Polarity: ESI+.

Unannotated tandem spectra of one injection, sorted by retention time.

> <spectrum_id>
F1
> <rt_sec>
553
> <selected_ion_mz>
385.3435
Ion m/z;rel. int.
83.0874;0.08
109.0487;0.11
115.0755;0.09
165.0860;0.11
171.1167;0.15
190.9022;0.10
243.1930;0.09
338.3461;0.10
367.3314;0.16
385.3487;1.00

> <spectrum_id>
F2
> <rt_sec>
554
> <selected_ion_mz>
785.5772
Ion m/z;rel. int.
117.0897;0.37
309.2749;0.11
781.5218;0.49
782.0153;0.54
782.5253;0.21
783.0217;0.30
783.5312;0.19
783.6066;0.13
784.0241;0.15
785.5732;1.00

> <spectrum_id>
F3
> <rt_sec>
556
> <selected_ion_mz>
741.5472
Ion m/z;rel. int.
283.2609;0.13
307.2513;0.11
309.2777;0.12
486.2996;0.13
737.4968;0.08
737.9829;0.33
738.4984;0.67
739.0007;0.27
739.5098;0.29
741.5432;1.00

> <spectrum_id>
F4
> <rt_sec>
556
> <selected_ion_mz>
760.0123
Ion m/z;rel. int.
309.2750;0.51
411.3605;0.50
501.2931;0.42
702.4815;0.46
756.5344;0.57
757.0332;0.49
757.4663;0.45
757.5128;1.00
757.9966;0.56
760.0085;0.82

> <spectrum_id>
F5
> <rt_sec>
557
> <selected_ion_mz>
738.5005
Ion m/z;rel. int.
146.9817;0.38
325.2785;0.37
485.2921;0.76
487.3104;0.53
735.5088;0.38
735.5740;0.39
736.5001;0.56
736.8030;0.42
736.9999;0.47
738.4958;1.00

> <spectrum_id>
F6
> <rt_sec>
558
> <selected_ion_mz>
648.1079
Ion m/z;rel. int.
121.0641;0.10
185.1146;0.07
318.8246;0.07
380.2588;0.09
430.2917;0.09
584.3810;0.08
645.4656;0.12
646.4549;0.08
646.5190;0.11
648.1037;1.00

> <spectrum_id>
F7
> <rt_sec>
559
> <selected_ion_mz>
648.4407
Ion m/z;rel. int.
273.1860;0.17
329.2887;0.10
356.3479;0.11
458.8113;0.10
553.5020;0.09
565.0083;0.11
645.4164;0.11
645.4642;0.20
646.5179;0.10
648.4452;1.00

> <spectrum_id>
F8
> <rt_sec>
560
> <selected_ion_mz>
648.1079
Ion m/z;rel. int.
133.0850;0.06
247.8273;0.06
247.8506;0.06
282.2816;0.06
291.2197;0.06
645.4613;0.09
645.5397;0.06
646.2170;0.06
646.4554;0.06
648.1056;1.00

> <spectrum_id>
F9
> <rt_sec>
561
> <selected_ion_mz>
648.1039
Ion m/z;rel. int.
137.1051;0.05
175.1368;0.07
186.1218;0.05
195.0985;0.05
244.1687;0.03
645.4535;0.05
645.4998;0.12
645.9499;0.04
646.4699;0.07
648.1071;1.00

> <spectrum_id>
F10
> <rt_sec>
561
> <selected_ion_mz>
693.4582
Ion m/z;rel. int.
175.1170;0.15
215.1476;0.14
309.2823;0.25
502.3897;0.14
571.3812;0.18
655.1909;0.23
690.5295;0.18
691.4490;0.15
691.5049;0.19
693.4609;1.00

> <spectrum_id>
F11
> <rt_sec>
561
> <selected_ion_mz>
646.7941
Ion m/z;rel. int.
87.0437;0.60
99.0420;0.50
137.1077;0.50
209.1191;1.00
244.1602;0.74
311.1339;0.58
455.3668;0.52
552.6127;0.65
644.4543;0.71
645.0769;0.63

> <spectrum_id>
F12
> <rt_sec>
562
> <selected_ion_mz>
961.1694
Ion m/z;rel. int.
374.3148;0.07
801.0434;0.07
956.6917;0.16
957.6339;0.07
957.9807;0.08
958.0626;0.11
958.1735;0.11
958.6688;0.08
959.6404;0.15
961.1624;1.00

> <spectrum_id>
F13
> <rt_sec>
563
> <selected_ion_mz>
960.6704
Ion m/z;rel. int.
117.0953;0.11
193.1141;0.09
310.2794;0.10
738.5328;0.12
891.5635;0.12
956.6909;0.14
956.9102;0.09
957.1398;0.13
959.1318;0.11
960.6626;1.00

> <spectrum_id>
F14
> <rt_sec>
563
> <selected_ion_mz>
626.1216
Ion m/z;rel. int.
541.0063;0.07
622.0299;0.14
623.0333;1.00
624.0345;0.21

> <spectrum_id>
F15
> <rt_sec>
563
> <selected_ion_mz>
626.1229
Ion m/z;rel. int.
541.0039;0.04
622.0282;0.12
623.0314;1.00
624.0325;0.19

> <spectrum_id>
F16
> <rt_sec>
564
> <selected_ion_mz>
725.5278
Ion m/z;rel. int.
311.2965;0.11
663.4567;0.11
685.4339;0.11
722.4719;0.19
722.9786;0.11
723.0695;0.10
723.4639;0.18
723.5353;0.15
724.0193;0.12
725.5275;1.00

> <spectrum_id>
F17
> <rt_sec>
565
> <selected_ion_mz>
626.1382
Ion m/z;rel. int.
541.0080;0.05
622.0285;0.15
623.0331;1.00
624.0339;0.20

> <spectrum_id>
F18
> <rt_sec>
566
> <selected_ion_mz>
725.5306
Ion m/z;rel. int.
133.0933;0.14
165.1372;0.11
283.2514;0.17
459.3359;0.12
470.2718;0.11
722.4740;0.15
722.5298;0.14
722.9978;0.12
723.5110;0.26
725.5326;1.00

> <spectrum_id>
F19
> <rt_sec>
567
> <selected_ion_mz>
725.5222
Ion m/z;rel. int.
99.0782;0.11
385.1961;0.11
427.2331;0.13
607.3887;0.12
685.4335;0.11
722.5372;0.12
722.9915;0.20
723.4680;0.22
723.5216;0.29
725.5267;1.00

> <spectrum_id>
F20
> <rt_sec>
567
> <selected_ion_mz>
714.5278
Ion m/z;rel. int.
101.0952;0.40
135.1227;0.50
175.1322;0.69
227.2422;0.50
285.2807;1.00
299.7375;0.47
307.2672;0.48
436.3040;0.41
712.4877;0.47
712.5818;0.51

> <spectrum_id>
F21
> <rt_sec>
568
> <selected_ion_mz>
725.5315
Ion m/z;rel. int.
282.0631;0.06
367.1151;0.08
621.6461;0.07
663.4524;0.07
667.1026;0.11
722.3696;0.06
723.3649;0.09
723.4791;0.18
723.5418;0.06
725.5280;1.00

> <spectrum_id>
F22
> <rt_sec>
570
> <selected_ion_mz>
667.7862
Ion m/z;rel. int.
113.0568;0.11
165.0664;0.10
175.1321;0.12
496.2675;0.12
501.2355;0.11
663.4545;0.12
664.4492;0.15
665.4341;0.53
665.5894;0.16
667.7908;1.00

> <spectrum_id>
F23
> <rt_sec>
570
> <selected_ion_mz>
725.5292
Ion m/z;rel. int.
216.0667;0.10
325.2764;0.09
417.2655;0.08
460.3650;0.08
663.4486;0.09
667.4478;0.09
723.0371;0.11
723.4777;0.19
723.5557;0.17
725.5287;1.00

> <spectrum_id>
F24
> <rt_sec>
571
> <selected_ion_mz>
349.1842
Ion m/z;rel. int.
164.9699;0.06
175.1154;0.04
181.0659;0.05
189.1310;0.05
223.1423;0.07
255.1214;0.05
258.1739;0.05
291.0868;0.05
347.1877;0.06
349.1822;1.00

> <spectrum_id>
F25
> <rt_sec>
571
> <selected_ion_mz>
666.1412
Ion m/z;rel. int.
173.1151;0.43
214.1376;0.39
228.8172;0.40
233.1749;0.48
239.0812;0.49
255.2388;0.51
551.3203;0.42
662.4651;0.40
663.4539;0.48
664.4733;1.00

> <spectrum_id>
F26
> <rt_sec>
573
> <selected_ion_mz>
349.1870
Ion m/z;rel. int.
151.0962;0.05
175.0715;0.05
181.0929;0.05
267.1594;0.08
347.0130;0.04
347.1646;0.07
347.2026;0.04
349.1865;1.00

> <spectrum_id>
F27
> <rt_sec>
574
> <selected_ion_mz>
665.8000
Ion m/z;rel. int.
186.1292;0.36
191.1845;0.33
283.2670;1.00
285.8733;0.39
302.2075;0.51
340.2162;0.33
376.2184;0.34
383.1541;0.47
439.2005;0.53
608.3951;0.43

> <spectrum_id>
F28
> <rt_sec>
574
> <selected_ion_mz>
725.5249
Ion m/z;rel. int.
157.1239;0.16
239.0042;0.10
667.7924;0.31
685.4512;0.12
692.5546;0.12
723.4960;0.11
723.5464;0.17
723.6244;0.12
723.8301;0.12
725.5288;1.00

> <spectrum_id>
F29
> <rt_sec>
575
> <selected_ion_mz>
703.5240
Ion m/z;rel. int.
175.1330;0.56
190.9016;0.49
305.8788;0.45
312.1678;0.49
700.4934;0.48
701.0527;0.51
701.1299;1.00
701.4769;0.90
701.5673;0.58
701.9600;0.48

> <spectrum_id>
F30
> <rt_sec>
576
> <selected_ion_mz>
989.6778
Ion m/z;rel. int.
672.6591;0.09
757.2733;0.08
817.0624;0.10
869.6412;0.09
907.6026;0.09
912.6077;0.09
986.7327;0.12
987.6355;0.14
987.7128;0.08
989.6840;1.00

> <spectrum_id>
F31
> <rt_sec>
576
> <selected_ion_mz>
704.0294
Ion m/z;rel. int.
117.0918;0.59
269.2261;0.59
322.2107;0.59
336.7199;0.67
505.3472;0.76
578.4121;0.59
645.3605;1.00
701.4155;0.65
701.4634;0.78
701.5403;0.98

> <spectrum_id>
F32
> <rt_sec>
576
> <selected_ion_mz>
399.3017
Ion m/z;rel. int.
118.0771;0.05
175.1243;0.09
187.9796;0.05
227.9251;0.06
237.1229;0.07
269.9335;0.06
340.1520;0.05
368.0063;0.05
397.2853;0.14
399.3062;1.00

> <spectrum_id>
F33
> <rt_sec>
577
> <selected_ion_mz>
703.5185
Ion m/z;rel. int.
139.0639;0.07
227.2378;0.07
283.0259;0.07
307.7617;0.07
369.2227;0.07
554.3740;0.08
701.3886;0.08
701.5084;0.28
701.5853;0.10
703.5137;1.00

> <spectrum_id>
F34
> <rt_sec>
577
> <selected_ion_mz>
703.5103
Ion m/z;rel. int.
137.1095;0.07
200.0602;0.07
233.1412;0.07
370.1527;0.06
401.2188;0.06
409.2675;0.06
643.7695;0.08
701.1251;0.07
701.4944;0.15
703.5132;1.00

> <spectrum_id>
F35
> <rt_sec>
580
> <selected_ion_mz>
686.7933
Ion m/z;rel. int.
87.0429;0.15
175.1343;0.21
244.1663;0.15
267.1768;0.17
401.2278;0.16
403.2560;0.20
683.3494;0.21
683.4842;0.16
684.9684;0.23
686.8021;1.00

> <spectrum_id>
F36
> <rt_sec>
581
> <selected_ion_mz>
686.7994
Ion m/z;rel. int.
228.8087;0.16
364.2524;0.14
401.2329;0.16
403.2374;0.15
682.6277;0.16
683.4592;0.20
683.4909;0.20
684.4493;0.23
684.5698;0.26
686.7987;1.00

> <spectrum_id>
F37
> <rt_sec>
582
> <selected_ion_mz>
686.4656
Ion m/z;rel. int.
213.1093;0.16
233.1753;0.33
313.2022;0.16
403.2455;0.23
404.2459;0.17
683.3287;0.17
683.5601;0.15
684.4631;0.28
684.9616;0.42
686.4684;1.00

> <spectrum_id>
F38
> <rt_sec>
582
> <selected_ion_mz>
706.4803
Ion m/z;rel. int.
281.1957;0.05
438.7966;0.09
702.8132;0.05
702.9854;0.05
703.3500;0.06
703.4050;0.06
703.5140;1.00
704.0179;0.74
704.5226;0.26
706.4865;0.19

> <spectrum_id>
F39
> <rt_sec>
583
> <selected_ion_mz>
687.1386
Ion m/z;rel. int.
403.2506;0.13
445.2795;0.13
447.2865;0.14
584.3865;0.14
683.4973;0.14
684.4632;0.52
684.9474;0.20
684.9716;0.17
685.4672;0.34
687.1332;1.00

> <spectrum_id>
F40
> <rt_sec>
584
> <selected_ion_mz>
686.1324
Ion m/z;rel. int.
173.1340;0.15
212.0312;0.13
496.8197;0.13
633.5546;0.13
677.9686;0.13
683.4797;0.17
683.9867;0.20
684.4570;0.35
684.5253;0.18
686.1286;1.00

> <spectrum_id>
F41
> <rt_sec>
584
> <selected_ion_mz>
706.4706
Ion m/z;rel. int.
518.2365;0.04
641.4485;0.04
687.1409;0.05
702.9752;0.04
703.5152;1.00
704.0148;0.73
704.4048;0.06
704.5151;0.43
706.4762;0.18

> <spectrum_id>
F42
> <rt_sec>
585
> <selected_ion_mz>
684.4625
Ion m/z;rel. int.
99.0813;0.41
117.0904;0.90
287.1892;0.37
424.3977;0.35
563.3827;0.48
681.3332;0.41
681.4752;0.36
681.9955;0.52
682.4781;0.47
684.4653;1.00

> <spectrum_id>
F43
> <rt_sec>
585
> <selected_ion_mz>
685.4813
Ion m/z;rel. int.
117.0891;0.31
157.1148;0.30
214.1437;0.46
215.1444;1.00
264.1672;0.30
519.3384;0.31
681.5099;0.30
683.2803;0.34
683.4874;0.66
683.5466;0.52

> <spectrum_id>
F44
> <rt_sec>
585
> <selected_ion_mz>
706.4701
Ion m/z;rel. int.
99.0811;0.05
154.9621;0.05
453.2397;0.04
525.8291;0.04
661.1035;0.05
702.4935;0.05
703.5152;0.98
704.0131;1.00
704.5164;0.35
704.9501;0.04

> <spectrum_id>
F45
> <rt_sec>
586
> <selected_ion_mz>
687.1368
Ion m/z;rel. int.
87.0423;0.03
117.0891;0.06
684.4616;0.14
684.7978;0.04
684.9583;0.16
685.3929;0.07
685.4337;0.08
685.4696;0.07
685.5441;0.03
687.1368;1.00

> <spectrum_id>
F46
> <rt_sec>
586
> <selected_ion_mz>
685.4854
Ion m/z;rel. int.
117.0865;0.59
207.9945;0.64
237.1059;0.83
247.8348;0.86
381.7534;0.68
525.3530;0.78
622.2704;0.61
682.2542;0.68
683.4789;0.81
683.5511;1.00

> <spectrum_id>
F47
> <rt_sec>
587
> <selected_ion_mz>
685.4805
Ion m/z;rel. int.
117.0897;0.84
331.2357;0.35
391.3487;0.37
403.2432;0.45
636.7529;0.39
682.4716;0.58
682.8636;0.37
683.4453;1.00
683.5298;0.67
683.5756;0.41

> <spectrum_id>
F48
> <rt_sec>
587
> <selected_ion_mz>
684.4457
Ion m/z;rel. int.
186.1193;0.26
198.0431;0.19
206.1363;0.19
262.1396;0.18
267.1758;0.36
331.2303;0.22
592.4159;0.18
681.4771;0.22
682.4761;0.27
684.4512;1.00

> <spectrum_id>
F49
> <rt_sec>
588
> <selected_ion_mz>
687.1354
Ion m/z;rel. int.
81.0302;0.03
117.0919;0.04
248.1659;0.04
305.8721;0.04
684.4566;0.14
684.9667;0.10
685.0651;0.04
685.1046;0.04
685.4749;0.11
687.1344;1.00

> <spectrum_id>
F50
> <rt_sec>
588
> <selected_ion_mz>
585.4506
Ion m/z;rel. int.
333.1750;0.04
366.1623;0.04
413.9782;0.04
475.9990;0.04
529.3887;0.13
558.0264;0.06
582.2866;0.05
583.3503;0.04
583.4761;0.04
585.4521;1.00

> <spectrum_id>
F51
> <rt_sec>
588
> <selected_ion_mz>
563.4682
Ion m/z;rel. int.
123.0423;0.10
209.1161;1.00
223.0990;0.10
237.1102;0.25
264.2747;0.10
293.1720;0.32
507.4006;0.15
507.4254;0.15
561.3973;0.10
561.4415;0.14

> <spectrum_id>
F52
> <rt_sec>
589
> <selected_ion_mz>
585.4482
Ion m/z;rel. int.
101.0752;0.02
190.9058;0.02
207.1302;0.02
255.1219;0.02
297.1285;0.02
529.3830;0.03
533.8751;0.02
558.0193;0.03
583.4650;0.03
585.4468;1.00

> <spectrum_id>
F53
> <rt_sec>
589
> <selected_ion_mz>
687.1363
Ion m/z;rel. int.
175.1321;0.04
351.2112;0.03
447.2916;0.02
454.6997;0.02
680.4718;0.02
684.4715;0.03
684.9620;0.07
685.4426;0.13
685.4964;0.02
687.1349;1.00

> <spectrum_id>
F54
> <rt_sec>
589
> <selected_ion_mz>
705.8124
Ion m/z;rel. int.
175.1408;0.04
185.1182;0.04
311.2932;0.04
311.3241;0.07
687.1525;0.08
702.4768;0.07
703.5173;1.00
703.5820;0.07
704.0138;0.91
705.8223;0.10

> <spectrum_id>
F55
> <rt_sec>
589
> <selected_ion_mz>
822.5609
Ion m/z;rel. int.
193.0779;0.09
287.1803;0.11
496.3274;0.08
718.1360;0.09
800.8605;0.10
820.0333;0.08
820.0978;0.08
820.4197;0.08
820.5844;0.20
822.5621;1.00

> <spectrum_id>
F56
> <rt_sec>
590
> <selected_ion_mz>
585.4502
Ion m/z;rel. int.
137.0591;0.04
159.1242;0.04
205.1150;0.05
298.2999;0.04
308.1568;0.04
327.1460;0.04
455.9805;0.05
558.0158;0.07
583.3669;0.06
585.4512;1.00

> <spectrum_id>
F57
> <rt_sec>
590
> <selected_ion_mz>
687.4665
Ion m/z;rel. int.
99.0789;0.05
117.0924;0.05
175.1283;0.06
215.1472;0.06
244.1608;0.05
286.8603;0.07
684.4688;0.12
684.9623;0.18
685.4386;0.20
687.4699;1.00

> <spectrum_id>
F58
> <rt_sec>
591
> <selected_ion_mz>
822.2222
Ion m/z;rel. int.
149.1330;0.17
233.1830;0.20
521.0977;0.19
651.0513;0.23
758.0219;0.36
818.5464;0.76
819.5599;0.49
820.5722;0.33
820.6232;0.23
822.2327;1.00

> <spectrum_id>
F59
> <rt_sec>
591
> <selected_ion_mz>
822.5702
Ion m/z;rel. int.
157.1251;0.09
273.1949;0.09
661.9611;0.09
686.8031;0.11
769.5138;0.10
819.0616;0.15
820.1067;0.17
820.5512;0.13
820.5900;0.10
822.5626;1.00

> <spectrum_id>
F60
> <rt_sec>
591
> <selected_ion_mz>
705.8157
Ion m/z;rel. int.
99.0765;0.07
101.0954;0.08
293.6970;0.08
579.3698;0.07
583.3880;0.12
702.4891;0.07
703.0348;0.09
703.1767;0.06
703.5169;1.00
704.0152;0.79

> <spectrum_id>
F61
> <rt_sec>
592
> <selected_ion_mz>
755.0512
Ion m/z;rel. int.
587.4561;0.13
617.3718;0.09
670.4626;0.11
687.8355;0.11
696.4846;0.13
709.4708;0.10
727.3808;0.10
752.5018;0.16
752.5934;0.14
755.0555;1.00

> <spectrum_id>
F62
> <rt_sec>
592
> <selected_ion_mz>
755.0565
Ion m/z;rel. int.
115.0767;0.22
227.2371;0.26
235.1436;0.18
448.7969;0.16
670.0208;0.16
751.5787;0.17
752.5090;0.23
752.9672;0.14
753.0337;0.21
755.0493;1.00

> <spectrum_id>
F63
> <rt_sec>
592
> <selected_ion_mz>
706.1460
Ion m/z;rel. int.
203.0511;0.07
304.2153;0.04
447.3029;0.04
489.3418;0.05
664.7803;0.05
703.5155;1.00
704.0195;0.54
704.4376;0.05
704.5128;0.35
706.1423;0.40

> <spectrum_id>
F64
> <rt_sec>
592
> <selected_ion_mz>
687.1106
Ion m/z;rel. int.
186.1232;0.98
338.2249;0.38
371.2382;0.40
389.2461;0.38
522.4955;0.39
684.4536;0.48
685.1041;0.43
685.1600;0.40
685.3826;0.39
685.4453;1.00

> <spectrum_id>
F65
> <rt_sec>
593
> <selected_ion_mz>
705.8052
Ion m/z;rel. int.
309.2772;0.08
379.2513;0.06
609.4046;0.07
696.0881;0.07
701.9572;0.07
702.6222;0.06
703.5137;1.00
704.0196;0.99
704.1484;0.07
705.8130;0.30

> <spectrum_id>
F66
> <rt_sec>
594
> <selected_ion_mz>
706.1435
Ion m/z;rel. int.
175.1260;0.06
247.1634;0.07
273.1928;0.07
325.2251;0.06
639.4836;0.08
703.5140;0.81
703.8284;0.06
704.0200;1.00
704.5219;0.33
706.1502;0.37

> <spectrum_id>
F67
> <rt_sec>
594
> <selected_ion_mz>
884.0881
Ion m/z;rel. int.
309.2814;0.12
310.2751;0.15
512.6838;0.09
789.5129;0.11
801.5465;0.10
803.0744;0.09
880.5842;0.12
880.8732;0.10
882.1068;0.13
884.0925;1.00

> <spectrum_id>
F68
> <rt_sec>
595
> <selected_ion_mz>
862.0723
Ion m/z;rel. int.
283.2639;0.14
309.2812;0.18
826.5558;0.11
857.5908;0.10
858.5637;0.18
859.5621;0.22
859.6182;0.18
860.0596;0.15
860.1093;0.14
862.0757;1.00

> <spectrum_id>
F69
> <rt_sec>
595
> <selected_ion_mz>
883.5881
Ion m/z;rel. int.
309.2731;0.21
804.5229;0.20
823.2258;0.22
848.5622;0.18
850.5726;0.22
880.5859;0.16
881.1146;0.19
881.6059;0.24
881.7042;0.17
883.5792;1.00

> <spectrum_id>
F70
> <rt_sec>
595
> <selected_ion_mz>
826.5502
Ion m/z;rel. int.
309.2784;0.20
822.2184;0.45
822.5655;0.62
822.8908;1.00
823.0468;0.23
823.2367;0.38
823.5668;0.28
824.5456;0.14
824.6485;0.23
826.5550;0.60

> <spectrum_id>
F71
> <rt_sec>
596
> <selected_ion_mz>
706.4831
Ion m/z;rel. int.
117.0863;0.17
325.2195;0.10
370.2469;0.09
380.2426;0.10
696.1606;0.11
703.5137;0.97
704.0172;0.99
704.4939;0.34
704.5331;0.26
706.4882;1.00

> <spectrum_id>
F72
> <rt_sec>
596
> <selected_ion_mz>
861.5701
Ion m/z;rel. int.
309.2761;0.13
635.8716;0.07
782.5231;0.08
817.7376;0.06
857.5657;0.09
858.0724;0.07
859.3328;0.08
859.5797;0.14
859.6567;0.06
861.5725;1.00

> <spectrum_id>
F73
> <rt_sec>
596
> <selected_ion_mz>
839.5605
Ion m/z;rel. int.
231.1679;0.06
309.2823;0.14
491.2133;0.06
754.5387;0.13
836.0496;0.11
836.5676;0.09
837.0809;0.13
837.2715;0.07
837.5567;0.11
839.5590;1.00

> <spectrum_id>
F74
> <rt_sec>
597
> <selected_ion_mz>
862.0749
Ion m/z;rel. int.
309.2780;0.14
347.1276;0.12
777.5496;0.12
782.5169;0.28
783.0218;0.18
840.9128;0.12
858.6240;0.15
859.7412;0.10
860.5731;0.32
862.0768;1.00

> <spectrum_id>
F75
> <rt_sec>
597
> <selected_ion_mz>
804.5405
Ion m/z;rel. int.
309.2806;0.30
579.4151;0.11
639.4744;0.13
800.5468;0.20
801.0416;0.22
801.5379;0.13
801.6665;0.19
802.0667;0.14
802.5405;0.22
804.5386;1.00

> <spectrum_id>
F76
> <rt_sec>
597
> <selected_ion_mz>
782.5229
Ion m/z;rel. int.
283.2624;0.11
344.2341;0.08
763.0898;0.09
778.5246;0.16
779.5350;0.14
779.8653;0.08
780.5587;0.11
780.8577;0.09
781.0165;0.11
782.5231;1.00

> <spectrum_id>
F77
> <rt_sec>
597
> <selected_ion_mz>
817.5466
Ion m/z;rel. int.
157.1153;0.13
283.2605;0.09
309.2794;0.12
397.2444;0.12
761.4108;0.11
814.5706;0.11
815.0645;0.12
815.5380;0.11
815.5809;0.20
817.5462;1.00

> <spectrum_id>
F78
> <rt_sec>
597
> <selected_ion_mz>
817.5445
Ion m/z;rel. int.
159.1453;0.08
309.2805;0.28
380.2498;0.10
505.3373;0.10
583.8858;0.08
813.7051;0.10
814.6765;0.10
815.0595;0.11
815.5663;0.21
817.5439;1.00

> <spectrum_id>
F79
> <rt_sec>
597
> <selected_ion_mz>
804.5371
Ion m/z;rel. int.
85.0654;0.10
246.0377;0.10
309.2777;0.20
494.3575;0.10
741.4344;0.10
800.5653;0.16
801.0264;0.11
802.5247;0.18
802.5955;0.12
804.5344;1.00

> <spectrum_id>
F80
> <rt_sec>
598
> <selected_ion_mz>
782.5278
Ion m/z;rel. int.
97.1049;0.11
117.0966;0.10
181.0435;0.14
283.2622;0.11
310.2867;0.19
371.2466;0.10
473.1704;0.11
780.5436;0.28
781.0217;0.16
782.5228;1.00

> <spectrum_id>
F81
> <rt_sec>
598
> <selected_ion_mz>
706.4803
Ion m/z;rel. int.
117.0942;0.05
157.1017;0.06
158.1243;0.05
186.1293;0.05
255.1476;0.04
267.1867;0.05
703.5010;0.32
704.0205;0.29
704.5122;0.15
706.4868;1.00

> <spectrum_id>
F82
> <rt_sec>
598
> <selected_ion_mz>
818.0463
Ion m/z;rel. int.
247.8305;0.06
299.2841;0.07
309.2799;0.08
310.3117;0.08
441.3049;0.07
814.5772;0.08
815.0606;0.15
815.5565;0.10
816.0620;0.07
818.0457;1.00

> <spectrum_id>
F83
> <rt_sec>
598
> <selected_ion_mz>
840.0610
Ion m/z;rel. int.
309.2765;0.22
755.5398;0.09
760.5063;0.08
761.0147;0.09
836.5448;0.07
837.5480;0.14
837.8849;0.08
838.0869;0.08
838.5543;0.10
840.0593;1.00

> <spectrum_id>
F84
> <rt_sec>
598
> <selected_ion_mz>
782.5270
Ion m/z;rel. int.
177.1243;0.06
200.1021;0.08
309.2848;0.12
707.1406;0.07
726.1432;0.08
779.5414;0.14
779.5846;0.11
780.3840;0.07
780.5085;0.09
782.5194;1.00

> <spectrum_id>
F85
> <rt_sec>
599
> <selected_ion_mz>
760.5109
Ion m/z;rel. int.
283.2685;0.15
706.4799;0.17
707.1508;0.21
707.8098;0.12
757.0157;0.10
758.0782;0.08
758.2063;0.08
758.5185;0.14
758.5656;0.17
760.5190;1.00

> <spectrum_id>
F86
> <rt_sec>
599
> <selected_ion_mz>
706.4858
Ion m/z;rel. int.
215.1435;0.05
305.8707;0.05
325.2273;0.04
496.3273;0.05
703.4809;0.13
703.9736;0.11
704.5129;0.17
704.5732;0.04
704.8359;0.05
706.4833;1.00

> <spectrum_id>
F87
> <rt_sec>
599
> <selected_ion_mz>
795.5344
Ion m/z;rel. int.
309.2776;0.09
329.3365;0.07
513.0128;0.06
523.2675;0.08
741.9032;0.06
791.4545;0.07
792.4919;0.09
793.0798;0.07
793.1451;0.08
795.5289;1.00

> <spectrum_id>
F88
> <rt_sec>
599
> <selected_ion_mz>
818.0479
Ion m/z;rel. int.
117.0903;0.07
309.2834;0.23
409.2734;0.07
545.3631;0.07
570.3632;0.06
814.5627;0.08
815.5339;0.07
815.5650;0.07
816.0599;0.12
818.0472;1.00

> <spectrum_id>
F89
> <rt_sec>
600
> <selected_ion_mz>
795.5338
Ion m/z;rel. int.
283.1567;0.03
283.2637;0.03
309.2778;0.12
310.2777;0.04
707.9836;0.03
760.5069;0.03
781.8378;0.03
791.5542;0.03
793.5391;0.10
795.5353;1.00

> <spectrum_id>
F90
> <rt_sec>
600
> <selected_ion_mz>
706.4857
Ion m/z;rel. int.
117.0923;0.04
244.1673;0.04
267.1773;0.05
525.3531;0.05
703.4929;0.10
703.9745;0.14
704.0089;0.14
704.4726;0.05
704.5449;0.06
706.4839;1.00

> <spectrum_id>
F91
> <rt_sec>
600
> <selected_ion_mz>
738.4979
Ion m/z;rel. int.
89.0596;0.10
309.2843;0.09
735.3405;0.07
735.4706;0.07
735.5115;0.09
735.7629;0.08
736.0242;0.10
736.4802;0.13
736.5541;0.11
738.5065;1.00

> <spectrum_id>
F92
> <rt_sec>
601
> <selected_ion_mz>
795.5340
Ion m/z;rel. int.
309.2773;0.12
310.2794;0.05
607.3963;0.03
660.2568;0.04
757.3441;0.05
784.5598;0.03
792.5652;0.03
793.0511;0.05
793.5431;0.10
795.5345;1.00

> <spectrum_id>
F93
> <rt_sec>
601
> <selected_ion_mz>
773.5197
Ion m/z;rel. int.
283.2643;0.04
309.2779;0.14
310.2876;0.04
738.4892;0.05
770.0265;0.07
771.0321;0.07
771.1832;0.03
771.4906;0.04
771.5432;0.07
773.5200;1.00

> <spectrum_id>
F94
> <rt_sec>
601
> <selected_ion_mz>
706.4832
Ion m/z;rel. int.
172.0558;0.04
175.1333;0.05
389.2547;0.05
551.3476;0.04
632.3457;0.04
703.5058;0.23
704.0048;0.08
704.4916;0.07
704.8214;0.06
706.4842;1.00

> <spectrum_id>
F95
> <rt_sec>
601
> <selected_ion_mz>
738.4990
Ion m/z;rel. int.
244.1718;0.05
285.2851;0.05
309.2806;0.10
386.3069;0.05
735.5173;0.05
736.0239;0.13
736.1754;0.05
736.5407;0.05
736.9980;0.10
738.4956;1.00

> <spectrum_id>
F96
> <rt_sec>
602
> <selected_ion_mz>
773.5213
Ion m/z;rel. int.
309.2792;0.10
310.2810;0.04
716.4853;0.03
738.4927;0.03
739.0020;0.05
770.1873;0.03
771.0363;0.07
771.0901;0.03
771.5578;0.09
773.5179;1.00

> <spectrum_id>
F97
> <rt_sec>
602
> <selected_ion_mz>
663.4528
Ion m/z;rel. int.
327.0766;0.31
383.1365;0.31
439.2099;0.64
440.2100;0.29
495.2658;0.94
496.2650;0.31
551.3319;0.69
552.3322;0.32
607.3880;0.43
663.4495;1.00

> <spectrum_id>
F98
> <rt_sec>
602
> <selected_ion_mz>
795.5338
Ion m/z;rel. int.
167.1464;0.03
309.2811;0.18
312.2822;0.03
701.4634;0.03
716.4888;0.08
738.4963;0.04
793.0405;0.05
793.3049;0.03
793.5455;0.09
795.5314;1.00

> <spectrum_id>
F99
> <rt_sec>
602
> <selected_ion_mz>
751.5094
Ion m/z;rel. int.
87.0543;0.07
309.2787;0.13
719.0311;0.04
719.5718;0.05
749.0252;0.04
749.1708;0.06
749.4982;0.08
749.5518;0.08
749.8423;0.07
751.5068;1.00

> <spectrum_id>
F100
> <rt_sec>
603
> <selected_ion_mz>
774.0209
Ion m/z;rel. int.
109.0768;0.08
110.0683;0.06
215.1535;0.04
303.1503;0.04
309.2808;0.16
695.4604;0.05
770.5880;0.04
771.5063;0.09
772.4977;0.08
774.0211;1.00
